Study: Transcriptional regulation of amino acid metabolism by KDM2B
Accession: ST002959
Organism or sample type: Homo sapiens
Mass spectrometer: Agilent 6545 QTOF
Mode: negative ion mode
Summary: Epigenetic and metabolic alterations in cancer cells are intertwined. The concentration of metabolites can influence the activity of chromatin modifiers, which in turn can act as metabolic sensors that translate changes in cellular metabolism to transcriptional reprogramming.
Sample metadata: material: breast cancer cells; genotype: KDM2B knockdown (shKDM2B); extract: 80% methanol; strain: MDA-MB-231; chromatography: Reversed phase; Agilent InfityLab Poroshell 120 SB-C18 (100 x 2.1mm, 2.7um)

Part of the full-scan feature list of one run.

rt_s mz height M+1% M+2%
85 538.9622 9.0e4 - -
85 998.9662 8.0e4 - -
85 376.0996 6.6e4 - -
85 476.0234 6.4e4 - -
85 465.9823 5.4e4 - -
85 1020.9461 4.6e4 - -
85 567.5109 3.4e4 - -
86 463.9996 3.6e5 - -
86 501.9740 1.5e5 - -
86 216.0191 1.0e5 - -
86 639.0301 7.7e4 - -
86 701.9887 6.0e4 - -
86 800.0292 5.6e4 - -
86 784.0613 4.2e4 - -
86 312.0949 4.1e4 - -
86 482.1034 4.0e4 - -
87 481.9777 2.8e5 - -
87 521.9589 2.5e5 - -
87 102.0182 2.2e5 - -
87 482.9623 2.2e5 - -
87 661.9936 2.1e5 - -
87 310.9318 2.0e5 - -
87 267.0359 1.9e5 - -
87 561.9772 1.9e5 - -
87 274.0253 1.9e5 - -
87 346.9769 1.9e5 - -
87 346.0211 1.8e5 - -
87 539.9944 1.2e5 - -
87 408.9766 1.0e5 - -
87 543.9440 9.0e4 - -
87 196.0280 9.0e4 - -
87 620.0022 8.6e4 - -
87 772.0414 8.4e4 - -
87 583.9597 7.9e4 - -
87 368.8907 7.3e4 - -
87 830.0254 6.4e4 - -
87 495.9858 6.3e4 - -
87 762.0784 5.9e4 - -
87 531.9866 5.9e4 - -
87 372.9323 5.7e4 - -
87 613.9299 5.0e4 - -
87 370.8879 4.9e4 - -
87 508.9963 4.4e4 - -
87 528.4731 4.1e4 - -
87 822.0114 4.0e4 - -
87 263.0583 3.8e4 - -
88 250.9286 3.3e5 - -
88 421.0070 2.9e5 - -
88 235.0265 2.2e5 - -
88 438.9468 2.1e5 - -
88 144.0289 1.8e5 - -
88 308.8876 1.4e5 - -
88 595.9595 1.4e5 - -
88 306.8908 1.2e5 - -
88 280.9425 1.1e5 - -
88 579.9163 9.1e4 - -
88 386.8312 8.3e4 - -
88 498.9018 8.3e4 - -
88 510.0039 8.0e4 - -
88 344.0149 7.8e4 - -
88 764.0516 7.6e4 - -
88 705.9561 7.0e4 - -
88 852.0079 7.0e4 - -
88 535.9565 5.5e4 - -
88 308.0378 5.1e4 - -
88 265.0377 4.9e4 - -
88 873.9896 4.8e4 - -
88 412.9988 4.5e4 - -
88 601.9031 4.4e4 - -
88 350.9501 4.4e4 - -
88 396.8594 3.9e4 - -
88 767.8883 3.6e4 - -
88 391.0159 2.3e5 16 -
88 587.9273 1.5e5 - -
88 302.0496 1.2e5 - -
88 440.9422 1.2e5 - -
88 485.1013 8.7e4 - -
88 126.0184 6.9e4 - -
88 297.0704 6.8e4 - -
88 496.9043 6.4e4 - -
88 244.9232 6.2e4 - -
88 224.9124 6.1e4 - -
88 727.8697 5.7e4 - -
88 514.0532 5.3e4 - -
88 359.0053 4.3e4 - -
88 637.8757 4.0e4 - -
89 607.9117 3.1e5 17 34
89 249.9736 2.2e5 - -
89 214.0326 1.5e5 - -
89 309.9772 1.5e5 - -
89 327.9175 1.2e5 - -
89 271.9558 1.2e5 - -
89 211.9993 1.1e5 - -
89 665.8719 1.1e5 18 80
89 305.9355 1.0e5 - -
89 104.0339 9.4e4 - -
89 321.9193 8.0e4 - -
89 169.9981 6.8e4 - -
89 504.9435 6.4e4 - -
89 385.8765 6.2e4 - -
89 279.9872 5.9e4 - -
89 331.9591 5.3e4 - -
89 785.8302 3.7e4 - -
89 718.9962 3.5e4 - -
89 567.0527 3.5e4 - -
90 269.9590 2.9e5 - -
90 216.9277 2.9e5 - -
90 206.0011 2.7e5 - -
90 198.9173 1.8e5 - -
90 274.8877 1.8e5 - -
90 261.9634 1.8e5 - -
90 266.0051 1.7e5 - -
90 98.0233 1.4e5 - -
90 388.7594 1.4e5 - -
90 263.9605 1.4e5 - -
90 258.0054 1.3e5 - -
90 244.0225 1.2e5 - -
90 182.0216 1.2e5 - -
90 205.0348 8.9e4 - -
90 329.9149 8.2e4 - -
90 230.0473 6.9e4 - -
90 319.9221 6.7e4 - -
90 392.8024 6.4e4 - -
90 307.9324 6.1e4 - -
90 617.9399 5.6e4 - -
90 444.6742 5.5e4 - -
90 725.8257 5.3e4 - -
90 205.8391 5.0e4 - -
90 137.0232 5.0e4 - -
90 282.8712 4.9e4 - -
90 377.8804 4.8e4 - -
90 352.7838 4.0e4 - -
90 276.8322 1.4e5 - -
90 246.9922 9.0e4 - -
90 292.8272 5.6e4 - -
90 258.8734 4.6e4 - -
90 410.7429 3.7e4 - -
90 233.0778 3.6e4 - -
90 442.6777 3.5e4 - -
91 228.9024 2.5e5 - -
91 278.8298 2.0e5 - -
91 330.8018 2.0e5 - -
91 326.7603 1.7e5 - -
91 256.8766 1.6e5 - -
91 328.8045 1.6e5 - -
91 296.8899 1.5e5 - -
91 234.8941 1.4e5 - -
91 155.0450 1.1e5 - -
91 324.7625 9.5e4 - -
91 280.8744 8.9e4 - -
91 386.7624 7.6e4 - -
91 390.7574 7.5e4 - -
91 364.8780 7.4e4 - -
91 229.0476 7.2e4 - -
91 336.7885 7.2e4 - -
91 334.8431 6.7e4 - -
91 366.8746 5.4e4 - -
91 356.8465 5.3e4 - -
91 354.8492 5.2e4 - -
91 528.1378 4.7e4 - -
91 448.7159 4.2e4 - -
91 340.8296 4.0e4 - -
91 342.7337 3.7e4 - -
91 394.7475 3.6e4 - -
92 217.0292 3.2e5 - -
92 134.9421 3.0e5 - -
92 238.9312 2.6e5 - -
92 222.9151 2.0e5 - -
92 288.8590 1.8e5 - -
92 286.8612 1.7e5 - -
92 164.8350 1.6e5 - -
92 506.1557 1.6e5 22 -
92 306.9189 1.5e5 - -
92 230.8994 1.5e5 - -
92 199.0371 1.4e5 - -
92 298.8877 1.1e5 - -
92 119.9456 1.0e5 - -
92 296.0436 1.0e5 - -
92 316.9477 9.1e4 - -
92 174.0292 8.5e4 - -
92 238.0848 8.2e4 - -
92 140.9117 7.7e4 - -
92 244.8976 7.7e4 - -
92 274.0619 7.0e4 - -
92 216.0356 6.5e4 - -
92 298.0405 6.5e4 - -
92 289.0581 6.5e4 - -
92 346.8175 6.2e4 - -
92 374.9072 6.2e4 - -
92 168.8351 5.9e4 - -
92 184.0582 5.8e4 - -
92 308.9162 5.7e4 - -
92 172.8295 5.1e4 - -
92 178.0161 5.1e4 - -
92 314.8355 4.6e4 - -
92 312.8848 4.4e4 - -
92 254.9265 4.2e4 - -
92 248.1138 4.1e4 - -
92 242.0780 4.0e4 - -
92 252.0179 3.9e4 - -
92 318.8769 3.9e4 - -
92 276.0589 3.7e4 - -
92 302.8564 3.6e4 - -
92 166.9953 2.7e5 - -
92 320.0922 2.5e5 - -
92 264.9732 1.8e5 - -
92 204.9694 1.7e5 - -
92 194.0580 1.5e5 - -
92 235.0393 1.4e5 - -
92 282.9138 1.4e5 - -
92 240.9285 1.0e5 - -
92 281.0545 8.9e4 - -
92 213.0013 8.6e4 - -
92 284.9100 7.4e4 - -
92 100.0074 6.0e4 - -
92 384.9349 4.5e4 - -
92 144.0338 4.1e4 - -
93 243.0623 3.5e5 - -
93 232.9440 1.4e5 - -
93 586.0603 7.1e4 - -
93 497.1032 5.0e4 - -
93 668.0168 4.6e4 - -
93 118.9293 3.8e4 - -
93 200.9540 3.7e4 - -
93 643.8882 3.7e4 - -
94 299.0374 1.3e5 - -
94 492.0772 1.2e5 - -
94 514.0589 1.0e5 - -
94 579.8887 1.0e5 - -
94 577.8907 9.5e4 - -
94 610.0568 8.3e4 - -
94 646.0360 7.1e4 - -
94 897.0167 6.9e4 34 -
94 124.9900 6.0e4 - -
94 193.0345 5.8e4 - -
94 392.0613 5.2e4 - -
94 831.0208 5.0e4 - -
94 536.0424 4.7e4 - -
95 472.0024 3.4e5 13 32
95 382.0324 3.2e5 10 36
95 715.1009 3.0e5 21 -
95 519.9316 2.2e5 12 94
95 523.9730 2.1e5 10 36
95 173.0058 1.3e5 - -
95 683.1508 1.2e5 30 -
95 773.0589 1.2e5 - -
95 581.9336 1.1e5 - -
95 539.9902 1.0e5 - -
95 875.0338 8.3e4 27 -
95 501.9929 7.4e4 - -
95 853.0527 7.0e4 - -
95 531.9590 6.6e4 - -
95 583.9303 6.2e4 - -
95 534.0035 4.3e4 - -
95 477.9483 4.1e4 - -
95 210.9830 4.0e4 - -
95 559.9509 3.8e4 - -
95 170.9434 2.9e5 - -
95 336.0876 2.8e5 15 -
95 394.0456 1.5e5 - -
95 228.0638 1.0e5 - -
95 434.0653 9.0e4 - -
95 129.0545 6.8e4 - -
95 416.0284 6.6e4 - -
95 456.0462 5.9e4 - -
95 207.8361 5.2e4 - -
95 497.9511 4.7e4 - -
95 372.0635 4.3e4 - -
95 247.0281 3.9e4 - -
96 195.8101 3.4e5 - -
96 248.0403 2.9e5 - -
96 199.8043 1.9e5 - -
96 410.0277 1.7e5 - -
96 245.0307 1.1e5 - -
96 255.0600 4.3e4 - -
96 266.9054 4.3e4 - -
96 201.8014 3.7e4 - -
97 166.0500 1.1e5 - -
97 205.0347 6.3e4 - -
97 604.9057 4.3e4 - -
97 360.0480 3.4e5 - -
97 835.0576 2.1e5 - -
97 675.1220 1.7e5 - -
97 665.1523 9.8e4 - -
98 964.2089 3.6e5 39 -
98 733.1199 3.1e5 - -
98 420.0700 2.3e5 - -
98 651.1160 1.4e5 - -
98 392.0352 1.0e5 - -
98 710.0797 9.5e4 - -
98 942.7289 9.0e4 - -
98 749.1013 7.9e4 - -
99 260.0706 3.1e5 - -
99 1084.7755 3.0e5 71 -
99 931.2366 2.5e5 83 -
99 370.0556 2.3e5 - -
99 390.0387 2.0e5 - -
99 611.1440 1.7e5 - -
99 952.2314 1.2e5 - -
99 538.1469 1.1e5 - -
99 274.1050 1.1e5 - -
99 980.2237 1.1e5 - -
99 627.1395 9.5e4 - -
99 1134.7661 8.7e4 - -
99 160.0063 8.5e4 - -
99 629.1558 3.0e5 17 -
99 305.0871 1.8e5 - -
99 111.0186 1.2e5 - -
99 321.0632 1.2e5 - -
99 406.0487 9.6e4 - -
99 677.1402 9.3e4 - -
99 337.0827 8.6e4 - -
100 1098.2559 2.8e5 81 -
100 320.0550 2.8e5 - -
100 336.0507 2.6e5 - -
100 1109.2438 1.3e5 76 -
100 692.1132 1.2e5 - -
100 866.6597 1.2e5 - -
100 555.1069 9.8e4 - -
100 156.0291 4.6e4 - -
100 290.1003 4.5e4 - -
101 130.0497 3.5e5 - -
101 662.6039 2.7e5 - -
101 708.1088 2.1e5 - -
101 249.0551 1.9e5 - -
101 419.4451 1.8e5 - -
101 254.0777 1.5e5 - -
101 744.1278 1.4e5 - -
101 1001.1783 8.7e4 - -
101 726.1192 8.0e4 - -
101 724.1390 7.1e4 - -
101 369.0721 6.4e4 - -
102 752.1342 1.7e5 - -
102 576.0303 1.6e5 - -
102 314.1008 1.1e5 - -
102 99.0072 1.0e5 - -
102 586.0602 7.0e4 - -
102 730.0914 3.6e5 30 -
102 278.1248 3.0e5 16 -
102 418.0908 1.8e5 - -
102 584.0465 1.6e5 51 -
102 503.1076 1.5e5 - -
102 363.0981 1.3e5 - -
102 506.1565 1.3e5 - -
102 204.0326 1.0e5 - -
102 221.0471 8.6e4 - -
102 595.0371 7.8e4 - -
102 595.1503 6.6e4 - -
102 219.0315 5.3e4 - -
103 159.0460 2.7e5 - -
103 760.0785 2.6e5 - -
103 172.0288 1.7e5 - -
103 835.0550 1.6e5 - -
103 126.9967 1.5e5 - -
103 440.0721 1.4e5 - -
103 377.1134 1.1e5 - -
103 286.0544 1.0e5 - -
103 679.1065 1.0e5 - -
103 164.0376 9.6e4 - -
103 410.1239 7.7e4 - -
103 782.0609 6.4e4 - -
103 285.0633 5.0e4 - -
104 269.0254 3.5e5 - -
104 189.0204 2.4e5 - -
104 145.0607 1.4e5 - -
104 114.0231 1.2e5 - -
104 313.0514 1.2e5 - -
104 190.0394 1.2e5 - -
104 365.0390 1.0e5 - -
104 448.0179 9.1e4 - -
104 443.9769 8.1e4 - -
104 648.9326 6.0e4 - -
104 476.0959 5.2e4 - -
104 542.0673 2.5e5 - -
104 244.0503 1.6e5 - -
104 224.9989 1.5e5 - -
104 474.1042 7.5e4 - -
104 564.0489 5.0e4 - -
104 595.9578 3.8e4 - -
104 566.0512 3.5e4 - -
105 256.0939 2.7e5 - -
105 498.1037 2.7e5 20 -
105 854.1291 1.2e5 30 -
105 413.0805 6.6e4 - -
105 199.0715 5.2e4 - -
105 282.9579 4.2e4 - -
106 359.0487 3.3e5 - -
106 325.0153 1.3e5 - -
106 306.9366 1.1e5 - -
106 85.0281 7.8e4 - -
106 361.0398 7.8e4 - -
106 884.0659 7.3e4 - -
106 235.0084 6.0e4 - -
106 403.1941 5.1e4 - -
106 876.1128 4.3e4 - -
106 393.0035 4.0e4 - -
106 431.0921 4.0e4 - -
106 572.0803 3.7e4 - -
106 244.9233 3.6e4 - -
106 249.0913 2.5e5 - -
